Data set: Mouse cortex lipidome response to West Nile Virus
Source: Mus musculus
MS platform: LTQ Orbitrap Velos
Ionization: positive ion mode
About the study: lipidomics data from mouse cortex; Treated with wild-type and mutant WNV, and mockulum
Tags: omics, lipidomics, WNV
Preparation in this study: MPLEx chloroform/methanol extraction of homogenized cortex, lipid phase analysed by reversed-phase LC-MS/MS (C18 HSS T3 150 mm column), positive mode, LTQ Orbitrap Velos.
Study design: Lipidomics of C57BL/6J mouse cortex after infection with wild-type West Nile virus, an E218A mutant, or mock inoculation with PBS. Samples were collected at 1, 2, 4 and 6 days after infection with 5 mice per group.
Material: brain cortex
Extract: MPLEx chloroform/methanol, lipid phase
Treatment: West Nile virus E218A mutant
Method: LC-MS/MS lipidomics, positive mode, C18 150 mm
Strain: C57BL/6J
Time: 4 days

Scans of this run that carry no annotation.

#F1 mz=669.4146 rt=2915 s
313.090 6
329.250 9
397.446 21
402.141 18
420.221 10
422.672 15
545.480 7
581.512 9
606.630 10
609.266 8
610.729 7
611.459 100
613.440 68
623.712 9
624.585 50
635.607 15
651.588 9
663.044 16

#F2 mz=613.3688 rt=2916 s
444.180 8
445.182 10
499.240 4
500.242 49
501.245 100
556.304 6
557.307 25

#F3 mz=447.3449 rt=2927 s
99.127 8
141.055 51
149.024 7
289.096 100
307.157 27
429.359 6

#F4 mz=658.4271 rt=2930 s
444.178 6
445.182 5
499.239 9
500.242 58
501.245 100
556.305 19
557.307 56
613.370 12

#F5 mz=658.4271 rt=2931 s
160.973 5
181.103 8
205.126 5
241.240 9
265.111 10
285.041 11
534.302 8
613.174 100
613.808 10
639.606 22
641.585 8

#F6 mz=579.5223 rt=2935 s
123.130 11
135.125 12
149.144 9
151.170 10
163.122 12
239.281 37
240.268 40
248.244 11
265.228 72
266.246 100
267.272 40
281.275 9
321.323 25
322.317 33
323.352 29
324.337 9
504.551 21
505.544 8

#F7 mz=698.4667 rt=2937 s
161.163 20
175.005 14
203.924 27
236.286 11
253.262 20
285.172 12
366.438 19
397.466 15
414.206 16
414.807 9
594.766 25
625.228 13
642.456 9
653.500 51
661.567 13
680.398 30
681.588 15
698.476 100

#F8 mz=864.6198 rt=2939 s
184.124 99
414.230 68
651.600 53
652.410 81
681.610 100
846.936 80

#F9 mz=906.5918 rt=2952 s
284.049 21
429.242 42
627.561 12
629.364 23
630.075 15
647.396 12
651.684 70
652.660 41
714.851 16
721.698 76
808.740 20
847.892 21
848.714 100
861.659 42
888.031 16
888.839 77
889.645 76
906.578 53

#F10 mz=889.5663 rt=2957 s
341.268 5
345.400 6
346.872 8
395.445 9
584.453 8
603.312 8
624.711 6
627.133 11
627.839 18
628.523 24
629.522 100
630.458 11
703.737 6
871.626 27
880.079 18

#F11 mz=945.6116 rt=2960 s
624.543 8
627.671 7
759.551 11
760.487 100
804.729 15
858.521 25
927.385 7

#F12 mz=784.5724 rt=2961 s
183.965 100
184.958 28
186.021 12
643.589 10
686.508 4

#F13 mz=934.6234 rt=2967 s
627.600 23
628.608 39
629.589 100
889.681 6

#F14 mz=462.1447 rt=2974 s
95.085 5
143.115 4
149.044 30
150.043 5
167.055 6
186.836 5
197.021 6
198.207 4
230.239 4
325.994 5
341.016 22
342.017 58
359.028 40
360.028 100
430.088 24
459.892 4

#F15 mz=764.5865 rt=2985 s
184.073 100
266.284 5
579.524 13
623.496 11
666.458 5

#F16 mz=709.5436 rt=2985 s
184.073 100
185.077 34
186.077 25

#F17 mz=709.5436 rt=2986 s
183.990 100
185.003 40
186.004 36
187.033 6

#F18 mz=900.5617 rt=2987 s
354.348 9
391.213 12
465.719 8
558.626 13
572.486 6
590.622 8
626.595 8
640.795 15
700.552 9
714.488 8
715.570 100
760.387 6
761.010 8
767.706 6
795.724 7
802.721 10
814.490 6
882.032 13

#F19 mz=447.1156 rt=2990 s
149.023 28
149.044 27
167.055 7
225.042 5
326.983 6
341.014 9
342.017 8
343.014 50
359.028 19
360.028 11
361.025 100
431.082 6

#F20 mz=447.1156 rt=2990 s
141.096 11
289.199 15
307.258 6
343.018 5
431.082 100

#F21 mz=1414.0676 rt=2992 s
706.615 81
707.534 100
708.509 26
720.582 13
721.588 15
889.637 4
890.635 7

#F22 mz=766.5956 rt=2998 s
175.089 11
183.872 21
203.084 5
319.023 3
374.033 21
506.325 16
583.466 13
586.436 9
625.710 11
723.487 18
752.200 11
766.606 100

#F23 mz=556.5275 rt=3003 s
281.328 6
285.253 8
301.757 5
499.263 12
500.298 100
501.610 24
539.516 7
556.519 61

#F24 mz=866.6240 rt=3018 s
465.707 6
645.653 7
651.775 6
652.508 7
653.615 7
665.707 8
679.731 6
681.773 33
715.536 5
750.712 5
796.159 6
803.782 14
807.873 26
808.702 100
834.693 6
848.746 13
859.618 8
861.042 17

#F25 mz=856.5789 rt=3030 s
184.092 100
207.930 4
259.168 10
475.514 8
496.581 19
671.637 24
769.817 19
824.436 13
838.883 11

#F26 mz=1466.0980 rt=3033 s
732.654 81
733.619 100
734.606 20
746.655 11
747.658 15
915.664 5
916.654 7
1406.152 4

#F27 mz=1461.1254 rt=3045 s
729.670 56
732.592 71
746.727 7
915.709 100

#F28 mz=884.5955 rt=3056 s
184.027 47
185.120 13
186.107 6
699.685 100
786.621 6

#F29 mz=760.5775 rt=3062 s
184.951 13
195.096 12
416.321 11
476.411 8
577.769 24
662.702 8
673.634 100
688.714 10
691.253 10
692.645 13
724.183 10

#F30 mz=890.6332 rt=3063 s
230.983 33
634.189 44
651.674 54
708.764 73
803.852 100
853.768 13
871.563 94
872.717 64

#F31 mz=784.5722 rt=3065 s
183.990 100
185.003 28
186.084 11

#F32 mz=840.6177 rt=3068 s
184.106 7
653.530 38
654.699 22
655.620 100
657.503 23
699.617 19
742.706 9
781.466 28

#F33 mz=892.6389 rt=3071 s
385.355 13
521.258 7
564.368 47
627.645 6
651.578 13
652.621 5
705.575 6
707.516 32
708.510 6
709.508 10
754.641 5
792.819 7
794.633 13
805.514 27
833.208 15
834.527 100
874.791 13
875.773 5

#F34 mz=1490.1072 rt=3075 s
732.598 91
746.593 13
758.600 100
772.602 13
915.724 6
941.795 6
1431.131 5

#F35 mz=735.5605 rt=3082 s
184.073 100
185.077 31
186.077 21

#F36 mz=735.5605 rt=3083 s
184.056 100
185.089 62
186.050 22
637.621 8
735.555 15

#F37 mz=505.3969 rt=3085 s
280.969 27
393.058 20
413.261 26
446.385 100
487.347 54

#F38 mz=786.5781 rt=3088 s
125.000 8
184.073 100
185.077 40
186.077 41
187.081 8

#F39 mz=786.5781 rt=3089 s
184.025 100
185.182 37
186.033 16
500.228 4
529.470 6

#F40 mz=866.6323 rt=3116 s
184.017 25
463.452 10
482.512 7
628.117 19
680.662 8
681.905 20
683.498 100
684.690 11
728.649 17
763.235 11
806.834 11
807.557 33
808.624 20
837.316 8
849.120 6

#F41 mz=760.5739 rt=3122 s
184.010 100
185.025 23
186.085 10

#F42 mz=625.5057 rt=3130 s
143.021 12
145.036 14
157.032 13
159.053 13
169.051 14
171.100 17
173.163 14
183.090 13
185.075 14
197.160 11
199.103 12
201.171 15
239.180 19
240.191 20
313.240 88
314.247 100
315.235 33
368.258 18

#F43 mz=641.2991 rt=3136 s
267.224 59
339.982 21
624.230 100

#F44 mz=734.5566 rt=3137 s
183.970 100
185.106 25
186.157 15
423.437 11
562.715 4
580.672 8
662.773 7
674.521 6
715.508 6
716.708 4

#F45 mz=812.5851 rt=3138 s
120.966 4
164.008 5
184.073 100
185.076 39
186.077 40
187.080 8
671.499 13

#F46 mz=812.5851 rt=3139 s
183.994 31
185.123 19
186.063 16
187.102 5
627.600 100
671.529 92
689.578 12
714.623 25
725.511 4
769.582 99

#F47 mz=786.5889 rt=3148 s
183.988 100
185.031 34
186.136 13
367.161 5
521.382 5
524.559 4
645.618 73
743.633 70

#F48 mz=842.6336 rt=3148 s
255.222 14
484.435 9
500.287 5
701.586 100
783.643 17
784.707 7
824.548 58
842.636 34

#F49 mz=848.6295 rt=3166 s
178.032 7
198.065 43
566.562 36
582.323 18
621.559 31
656.568 51
663.597 23
664.545 51
666.642 35
673.563 34
707.597 100
725.313 14
726.404 49
776.770 13
830.364 17

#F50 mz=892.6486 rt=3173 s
264.950 7
285.079 6
385.220 30
454.517 4
626.131 14
670.462 8
709.530 100
710.517 10
771.887 10
780.422 11
832.358 15
833.491 35
836.400 21
864.024 28
874.517 16
892.649 58

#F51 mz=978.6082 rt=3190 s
295.125 4
326.223 5
379.298 6
467.514 7
477.414 6
627.666 6
643.533 6
653.733 9
745.531 5
784.818 100
815.272 6
885.081 8
888.582 4
904.883 6
920.700 6
935.864 8
959.900 8
960.838 11

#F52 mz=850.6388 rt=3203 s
184.071 4
184.929 9
385.196 6
584.285 7
601.610 5
603.698 6
709.533 7
768.565 12
832.362 14
833.633 2
850.648 100

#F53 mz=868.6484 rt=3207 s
311.269 4
312.138 5
346.775 5
386.161 5
399.343 4
446.451 4
528.517 4
600.196 6
623.487 5
726.703 8
727.648 100
728.599 6
809.568 32
810.471 10
841.316 5
850.697 13
851.777 4
868.640 37

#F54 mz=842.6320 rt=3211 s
655.629 13
656.575 20
657.631 100
701.682 29
744.630 4
783.642 6
784.655 5

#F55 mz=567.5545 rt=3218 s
210.927 27
285.259 37
495.591 15
511.308 100
512.505 11
536.198 18
549.621 50
550.751 13

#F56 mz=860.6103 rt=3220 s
183.970 100
207.955 7
522.610 7
675.633 28
762.720 9
773.686 15

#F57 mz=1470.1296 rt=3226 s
734.692 81
735.635 100
736.613 20
748.656 13
749.641 15
917.697 5
918.713 7

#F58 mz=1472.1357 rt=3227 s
125.000 5
184.073 100
185.076 21
186.077 11

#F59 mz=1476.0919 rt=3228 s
734.586 100
735.821 20
736.740 15
737.703 63
738.822 53
739.615 22
740.758 8
741.568 8
742.638 58
748.936 11
749.763 13
752.282 15
824.865 11
901.753 26
917.723 19
1459.245 8
1468.179 10
1469.342 22

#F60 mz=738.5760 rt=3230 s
125.000 8
184.073 100
185.077 40
186.077 41
187.081 8

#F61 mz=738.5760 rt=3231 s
184.000 100
185.025 46
186.061 52
187.083 7

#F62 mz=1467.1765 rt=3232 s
731.679 30
732.615 22
733.834 15
734.707 83
735.705 54
736.538 11
748.737 5
749.816 10
917.590 59
918.744 100
919.690 23
1448.320 5

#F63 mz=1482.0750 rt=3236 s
734.663 77
735.636 100
736.732 9
746.866 10
747.817 17
748.759 9
749.626 8
751.429 5
930.958 8
1114.400 9
1115.432 7
1207.446 7
1423.104 4

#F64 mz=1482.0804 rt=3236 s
125.000 5
127.951 5
184.073 100
185.077 7
198.089 15
287.231 4
302.821 5
402.712 5
410.999 4
434.865 5
478.332 7
617.371 4
620.070 4
709.783 5
997.628 5
1091.885 5
1269.187 5
1297.883 14

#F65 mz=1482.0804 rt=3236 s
734.720 100
735.734 90
736.697 29
744.737 14
745.735 27
746.682 91
747.697 76
748.803 67
749.959 11
750.591 17
761.725 11
932.935 13
985.554 14
1113.612 65
1114.404 87
1115.081 52
1353.129 34
1470.206 12

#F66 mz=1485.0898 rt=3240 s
570.692 5
571.501 5
694.621 17
695.602 15
734.629 34
735.665 45
736.710 42
737.639 35
738.520 4
745.516 5
753.664 100
754.682 24
937.631 9
1117.624 10
1118.932 4
1462.260 5

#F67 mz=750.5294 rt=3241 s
364.350 62
365.355 100
366.328 36
386.366 34
387.321 24
732.665 20

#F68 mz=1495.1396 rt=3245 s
734.654 94
735.653 26
748.665 15
749.711 5
760.669 100
761.644 33
774.683 14
775.748 5
917.759 6
943.662 7
1435.249 4

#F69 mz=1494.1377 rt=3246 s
731.709 4
732.697 9
733.712 6
734.644 92
748.668 14
760.681 100
761.628 13
762.671 8
774.700 18
917.639 4
943.724 15
944.754 17
945.749 11
1435.274 5

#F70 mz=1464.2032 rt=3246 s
714.793 4
731.809 100
732.756 53
734.485 5
914.905 42
915.749 78
917.883 20
1404.360 6

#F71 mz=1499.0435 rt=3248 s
124.999 4
184.073 100
185.076 20
186.077 11

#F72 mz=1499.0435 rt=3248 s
734.697 25
735.656 56
736.634 93
737.635 66
738.658 27
749.676 16
750.661 18
751.723 11
760.587 15
761.640 74
762.679 100
763.637 75
764.694 35
768.590 19
776.780 12
777.820 12
951.749 19
1439.037 10

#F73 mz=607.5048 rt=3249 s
169.050 4
183.236 5
209.109 4
213.210 5
257.107 4
267.189 4
277.240 9
279.276 100
309.142 17
491.693 5
589.661 16

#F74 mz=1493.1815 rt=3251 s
731.616 43
732.649 49
733.623 4
760.731 57
761.687 64
762.759 10
774.754 6
775.595 9
864.562 6
943.733 75
944.715 100
945.766 13
